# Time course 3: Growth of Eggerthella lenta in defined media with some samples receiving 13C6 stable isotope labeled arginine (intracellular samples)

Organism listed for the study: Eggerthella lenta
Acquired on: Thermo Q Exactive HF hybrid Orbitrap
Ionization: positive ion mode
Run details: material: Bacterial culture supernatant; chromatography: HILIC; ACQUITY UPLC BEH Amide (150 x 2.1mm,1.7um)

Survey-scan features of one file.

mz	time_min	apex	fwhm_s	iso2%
392.0370	8.59	1.1e5	5	-
224.0596	8.59	1.1e5	4	-
199.0155	8.59	9.9e4	3	-
173.0922	8.59	9.7e4	5	-
200.9963	8.59	8.8e4	8	-
127.0868	8.59	7.5e4	7	-
177.0334	8.59	6.2e4	3	-
119.0853	8.59	5.8e4	4	-
529.0171	8.59	5.0e4	5	-
214.0741	8.59	5.4e5	46	-
265.0124	8.59	4.7e5	5	-
369.0471	8.59	3.4e5	5	-
83.0605	8.59	3.2e5	4	-
156.0770	8.59	2.8e5	5	-
107.0470	8.59	2.5e5	4	-
319.1327	8.59	2.1e5	4	-
92.0370	8.59	2.1e5	35	-
205.9748	8.59	2.0e5	9	-
264.0046	8.59	1.8e5	6	-
372.0554	8.59	1.8e5	5	-
391.0290	8.59	1.2e5	5	-
70.0289	8.59	1.1e5	4	-
276.0047	8.59	1.1e5	3	-
451.0527	8.59	1.0e5	4	-
196.1561	8.59	9.9e4	5	-
414.0188	8.59	9.4e4	7	-
182.0927	8.59	8.8e4	5	-
145.0974	8.59	8.7e4	30	-
200.1919	8.59	8.0e4	12	-
374.0510	8.59	7.6e4	5	-
105.7429	8.59	6.9e4	3	-
106.3575	8.59	6.2e4	3	-
473.0342	8.59	6.2e4	4	-
121.0649	8.59	5.9e4	17	-
111.0554	8.59	5.6e4	30	-
157.1337	8.59	5.5e4	18	-
207.9759	8.59	5.2e4	8	-
198.1238	8.59	5.1e4	11	-
474.0899	8.59	4.6e4	5	-
161.0265	8.59	4.3e4	13	-
90.0551	8.60	4.6e5	5	-
70.0653	8.60	4.3e5	10	-
223.0752	8.60	3.6e5	5	-
74.0602	8.60	3.5e5	10	-
175.1079	8.60	1.3e5	6	-
419.3163	8.60	8.3e4	25	-
233.1218	8.60	5.2e4	8	-
286.9940	8.61	2.4e5	7	-
214.0293	8.61	2.2e5	9	-
182.0818	8.61	1.3e5	5	-
214.1396	8.61	7.9e4	8	-
267.0124	8.61	7.8e4	7	-
144.0059	8.61	7.5e4	4	-
231.1300	8.61	6.9e4	10	-
214.0705	8.63	3.5e5	7	-
199.0695	8.63	2.4e5	7	-
394.0373	8.63	8.6e4	5	-
196.1524	8.63	7.0e4	5	-
196.1837	8.63	6.7e4	6	-
215.0429	8.63	5.4e4	6	-
562.3441	8.63	5.4e4	30	-
244.1298	8.63	5.3e4	2	-
215.1048	8.64	1.0e5	7	-
235.0019	8.64	5.8e4	7	-
218.0912	8.64	5.0e4	7	-
550.9995	8.64	4.5e4	6	-
77.0389	8.65	7.0e5	4	-
100.0394	8.65	7.0e4	49	-
198.1961	8.65	6.3e4	7	-
150.1128	8.65	5.0e4	4	-
213.9753	8.65	4.9e4	25	-
150.0141	8.66	2.7e5	10	-
213.2077	8.66	9.0e4	9	-
214.0527	8.66	4.4e4	4	-
195.9463	8.66	4.4e4	6	-
133.0610	8.66	1.0e5	4	-
273.0906	8.66	5.1e4	5	-
138.9956	8.66	4.8e4	29	-
250.1779	8.66	4.8e4	5	-
227.9569	8.68	9.9e4	5	-
231.1458	8.68	5.8e4	5	-
165.0637	8.68	4.3e4	5	-
214.0672	8.70	2.4e5	7	-
148.0607	8.71	5.7e5	3	-
197.1686	8.71	5.6e4	4	-
115.0868	8.72	8.2e5	17	-
196.1615	8.72	2.0e5	4	-
228.1968	8.72	1.5e5	48	-
140.9959	8.72	8.1e4	24	-
228.2329	8.72	4.5e4	20	-
88.0758	8.73	2.5e5	56	-
214.9724	8.73	1.7e5	3	-
213.2124	8.73	1.7e5	3	-
98.0714	8.73	7.8e4	31	-
87.0918	8.73	5.8e5	7	-
199.1814	8.73	1.8e5	61	-
196.1198	8.73	7.4e4	7	-
187.1268	8.74	2.0e5	63	-
77.0389	8.75	8.3e5	8	-
95.0493	8.75	2.6e5	22	-
98.0601	8.77	5.8e5	4	-
131.0817	8.77	3.4e5	4	-
115.0888	8.77	2.7e5	4	-
102.0790	8.77	1.7e5	4	-
142.0500	8.77	6.1e5	3	-
87.7982	8.77	5.3e5	3	-
87.7999	8.77	4.9e5	3	-
96.0445	8.77	3.4e5	4	-
131.1056	8.77	3.2e5	3	-
60.3564	8.77	9.9e4	3	-
74.0240	8.78	5.0e5	3	-
159.6421	8.78	4.4e5	3	-
158.5145	8.78	3.5e5	3	-
71.0686	8.78	3.4e5	4	-
95.0605	8.78	1.8e5	5	-
83.9725	8.78	9.3e4	3	-
97.0762	8.80	7.6e5	5	-
97.9689	8.80	1.2e5	25	-
302.3625	8.80	8.3e4	3	-
111.0554	8.81	2.5e5	6	-
85.0761	8.82	3.3e5	10	-
142.0040	8.82	2.2e5	87	-
202.1228	8.82	1.7e5	38	-
61.0399	8.82	1.4e5	77	-
128.1184	8.82	1.1e5	25	-
203.1394	8.83	5.2e5	3	-
214.0705	8.83	3.8e5	4	-
128.0820	8.83	9.4e4	10	-
197.1673	8.83	8.2e4	3	-
119.0853	8.83	6.7e4	4	-
77.0389	8.84	7.5e5	4	-
214.1055	8.84	4.9e5	36	-
214.1123	8.84	2.3e5	4	-
196.1805	8.84	1.8e5	12	-
196.1782	8.84	1.7e5	8	-
214.1229	8.84	1.6e5	3	-
213.2131	8.84	1.5e5	6	-
580.2141	8.84	1.4e5	7	-
146.0814	8.84	1.0e5	42	-
579.2069	8.84	7.7e4	7	-
106.0863	8.84	7.5e4	4	-
131.1294	8.84	7.4e4	4	-
362.1493	8.84	5.9e4	3	-
158.0966	8.84	5.4e4	10	-
142.0865	8.85	2.3e5	40	-
233.1221	8.85	6.3e4	35	-
249.1019	8.85	5.0e4	4	-
198.0812	8.87	1.8e5	4	-
214.9721	8.87	1.6e5	8	-
119.0856	8.87	7.5e4	4	-
198.1769	8.88	2.2e5	6	-
176.0839	8.88	1.0e5	2	-
197.1680	8.88	9.6e4	2	-
176.1250	8.88	7.7e4	6	-
218.1253	8.88	6.9e4	8	-
136.0217	8.88	5.7e4	6	-
200.0898	8.88	5.0e4	8	-
213.2073	8.89	1.1e5	19	-
214.9779	8.89	1.0e5	6	-
231.1030	8.89	6.9e4	3	-
133.0320	8.89	6.7e4	13	-
244.1404	8.89	4.4e4	7	-
77.0390	8.90	7.1e5	9	-
214.0671	8.90	2.7e5	5	-
152.0708	8.90	1.0e5	11	-
602.1954	8.90	8.5e4	7	-
405.1186	8.91	2.5e5	11	-
75.0999	8.91	2.1e5	18	-
100.1122	8.91	1.5e5	14	-
199.0824	8.91	1.1e5	10	-
106.0864	8.91	9.9e4	19	-
129.1024	8.91	6.6e4	11	-
214.0416	8.91	5.9e4	5	-
113.1074	8.91	5.7e4	36	-
223.1444	8.91	5.7e4	3	-
90.0551	8.92	5.3e5	26	-
114.0915	8.92	3.5e5	11	-
176.0888	8.92	1.4e5	5	-
395.1630	8.92	1.0e5	10	-
176.1204	8.92	9.7e4	4	-
278.0808	8.92	8.9e4	6	-
427.1004	8.92	7.9e4	10	-
407.1188	8.92	6.3e4	10	-
601.1889	8.92	5.8e4	9	-
224.0595	8.92	5.8e4	5	-
115.1231	8.92	5.3e4	13	-
209.0923	8.92	4.7e4	10	-
214.1125	8.93	2.2e5	3	-
404.1104	8.93	1.2e5	6	-
215.1028	8.93	1.0e5	5	-
215.1050	8.93	1.0e5	12	-
122.0813	8.93	7.7e4	21	-
121.0690	8.93	4.7e4	32	-
196.1836	8.94	8.0e4	17	-
98.0965	8.95	6.6e4	34	-
196.1522	8.95	6.2e4	5	-
214.1293	8.95	5.7e4	7	-
106.0500	8.96	3.2e5	13	-
271.0493	8.96	1.6e5	15	-
298.0102	8.96	7.1e4	16	-
172.0718	8.96	4.6e4	4	-
299.0193	8.97	1.5e5	7	-
95.0493	8.98	2.9e5	18	-
197.1681	8.98	8.7e4	16	-
214.0500	8.98	8.2e4	6	-
196.1193	8.98	6.3e4	12	-
230.0225	8.98	5.6e4	18	-
214.1341	8.98	5.2e4	6	-
147.0766	8.98	4.9e4	17	-
217.0823	8.98	4.8e4	6	-
103.1231	8.99	8.0e5	3	-
214.1089	8.99	4.0e5	15	-
148.0984	8.99	1.2e5	37	-
168.0769	8.99	1.1e5	9	-
128.1072	8.99	4.9e4	20	-
287.1829	8.99	4.7e4	5	-
208.1807	8.99	4.6e4	5	-
78.0423	8.99	5.9e4	11	-
157.0837	8.99	4.3e4	17	-
134.1177	9.00	5.0e4	21	-
343.2123	9.00	4.9e4	33	-
197.1035	9.02	3.0e5	4	-
214.0386	9.02	7.4e4	7	-
189.1350	9.03	1.2e5	2	-
118.0885	9.03	4.4e4	5	-
283.0418	9.04	9.0e4	4	-
214.2116	9.04	4.5e4	12	-
113.0711	9.05	6.7e5	10	-
114.0915	9.05	3.1e5	6	-
196.1537	9.05	8.6e4	9	-
217.0980	9.05	7.2e4	18	-
231.1301	9.05	6.3e4	6	-
200.0745	9.05	5.2e4	18	-
371.0582	9.05	4.3e4	4	-
216.1460	9.06	2.1e5	4	-
196.1802	9.06	1.9e5	12	-
269.1722	9.06	1.5e5	4	-
223.9883	9.06	6.3e4	33	-
132.1077	9.06	5.3e4	6	-
140.9619	9.06	5.0e4	18	-
120.1036	9.08	3.4e5	6	-
220.0667	9.08	1.9e5	16	-
125.1075	9.08	1.0e5	43	-
145.0974	9.08	8.9e4	26	-
60.0558	9.08	6.0e4	17	-
132.1074	9.08	5.1e4	3	-
492.8171	9.08	4.8e4	16	-
170.1176	9.08	4.7e4	19	-
112.0758	9.08	4.5e4	21	-
198.1770	9.09	2.7e5	13	-
88.0758	9.09	1.9e5	5	-
223.1663	9.09	1.8e5	4	-
259.1483	9.09	1.5e5	22	-
124.0871	9.09	1.2e5	47	-
159.9694	9.09	1.1e5	21	-
113.9638	9.09	8.5e4	21	-
196.1174	9.09	5.7e4	16	-
195.1233	9.09	5.2e4	12	-
118.0690	9.09	4.9e4	11	-
196.1616	9.10	2.8e5	15	-
141.9588	9.11	5.6e5	21	-
494.8125	9.11	2.4e5	17	-
214.1440	9.11	2.4e5	4	-
214.9776	9.11	8.6e4	10	-
132.1045	9.11	8.2e4	7	-
231.1303	9.11	6.9e4	6	-
453.7862	9.11	5.9e4	17	-
116.0727	9.11	4.3e4	18	-
90.0551	9.12	5.3e5	9	-
214.1122	9.12	2.6e5	6	-
374.0455	9.13	1.3e5	4	-
352.0637	9.14	7.6e5	4	10
87.0918	9.14	4.1e5	2	-
188.1398	9.15	2.3e5	4	-
64.0160	9.15	6.1e4	7	-
132.1075	9.15	4.5e4	5	-
118.0688	9.15	4.5e4	4	-
107.0704	9.16	1.1e5	49	-
214.0297	9.17	2.9e5	15	-
119.0857	9.17	8.0e4	10	-
158.0193	9.17	6.7e4	3	-
170.1290	9.17	6.5e4	11	-
214.1257	9.17	6.5e4	5	-
116.1071	9.17	4.9e4	35	-
145.1702	9.17	4.9e4	22	-
70.0653	9.18	4.6e5	7	-
88.0758	9.18	2.3e5	9	-
196.1593	9.18	2.1e5	40	-
228.1968	9.18	1.7e5	20	-
142.9482	9.18	1.1e5	2	-
196.1562	9.18	9.3e4	6	-
231.1030	9.18	8.1e4	26	-
313.1438	9.18	7.1e4	39	-
118.0884	9.18	5.5e4	11	-
228.2324	9.18	4.6e4	7	-
215.0775	9.18	4.4e4	3	-
87.0918	9.19	4.0e5	38	-
60.0446	9.19	3.7e5	17	-
95.0493	9.19	3.2e5	4	-
419.3162	9.19	8.7e4	43	-
217.0981	9.19	7.6e4	17	-
196.2207	9.19	6.8e4	30	-
130.1592	9.19	6.3e4	35	-
214.1379	9.19	5.0e4	5	-
218.0912	9.19	4.9e4	34	-
214.0405	9.20	4.9e4	5	-
193.9299	9.21	8.6e4	14	-
214.0484	9.21	7.2e4	6	-
234.9565	9.21	5.8e4	9	-
196.9612	9.22	3.2e5	7	-
214.0638	9.23	1.3e5	15	-
154.0171	9.23	5.6e4	4	-
174.1239	9.24	3.4e5	4	-
216.0810	9.24	1.2e5	10	-
416.8612	9.24	5.2e4	8	-
269.0264	9.25	1.7e5	4	-
278.8765	9.25	8.6e4	8	-
116.0109	9.25	4.8e4	6	-
90.0551	9.26	5.4e5	8	-
70.0653	9.26	3.9e5	5	-
132.1046	9.26	7.5e4	9	-
196.1836	9.26	7.4e4	7	-
234.1154	9.26	6.0e4	35	-
60.0446	9.27	4.3e5	5	-
95.0493	9.27	2.9e5	5	-
151.6005	9.27	1.1e5	4	-
446.8350	9.28	1.1e5	9	-
120.9663	9.28	9.7e4	7	-
200.1917	9.28	8.7e4	32	-
348.8578	9.29	1.9e5	9	-
299.0370	9.29	9.6e4	3	-
200.0745	9.29	5.6e4	10	-
448.8358	9.29	5.3e4	9	-
229.6745	9.30	2.2e5	4	-
196.1804	9.30	2.1e5	9	-
231.1304	9.30	6.9e4	8	-
413.0328	9.30	6.2e4	2	-
389.8843	9.30	5.6e4	9	-
118.0675	9.30	5.2e4	18	-
190.1231	9.30	5.1e4	31	-
214.2041	9.30	5.1e4	24	-
118.0690	9.30	5.1e4	6	-
223.0544	9.30	4.6e4	4	-
110.0714	9.31	5.0e5	2	-
158.0349	9.32	4.9e4	11	-
214.0554	9.35	8.8e4	18	-
82.0525	9.35	8.7e4	2	-
189.1350	9.35	7.1e4	2	-
430.1104	9.35	5.5e4	3	-
323.0846	9.36	1.9e5	4	-
224.0596	9.36	9.5e4	16	-
103.9557	9.36	9.3e4	14	-
214.9774	9.36	9.2e4	9	-
213.9755	9.36	5.3e4	34	-
293.0984	9.36	5.3e4	13	-
126.0551	9.36	5.1e4	32	-
209.0923	9.36	5.0e4	7	-
144.9824	9.37	8.0e5	15	-
178.0588	9.37	4.9e5	4	-
146.9806	9.37	3.8e5	15	-
114.0915	9.37	3.4e5	47	-
109.0636	9.37	1.8e5	4	-
396.1260	9.37	1.4e5	4	-
177.0871	9.37	8.9e4	11	-
105.9539	9.37	6.5e4	7	-
81.0449	9.37	6.4e4	4	-
214.1478	9.37	3.7e5	26	-
70.0653	9.37	3.6e5	8	-
83.0605	9.37	3.0e5	5	-
343.0630	9.37	2.0e5	3	-
75.0999	9.37	1.9e5	66	-
82.0528	9.37	1.6e5	3	-
106.0500	9.37	1.5e5	6	-
111.0685	9.37	9.1e4	5	-
108.0557	9.37	8.9e4	15	-
158.0840	9.37	7.8e4	4	-
139.0504	9.37	6.9e4	27	-
155.5290	9.37	5.2e4	4	-
121.9663	9.39	5.9e4	9	-
156.0698	9.40	6.5e5	4	-
156.0829	9.41	7.0e5	5	-
156.0845	9.41	5.6e5	6	-
95.0605	9.41	3.0e5	5	-
93.0449	9.41	2.7e5	6	-
156.1134	9.41	2.3e5	5	-
156.0426	9.41	2.3e5	4	-
156.0867	9.41	2.3e5	5	-
169.0973	9.41	1.3e5	6	-
106.0864	9.41	9.1e4	5	-
584.3575	9.41	5.2e4	8	-
90.0551	9.42	5.0e5	21	-
447.2082	9.42	2.3e5	6	-
214.1158	9.42	1.5e5	22	-
74.0234	9.42	1.2e5	2	-
152.0476	9.42	9.5e4	11	-
156.6266	9.42	6.4e4	5	-
175.7719	9.43	6.4e5	3	-
174.4696	9.43	6.1e5	4	-
60.0446	9.43	4.2e5	25	-
60.0558	9.43	2.1e5	2	-
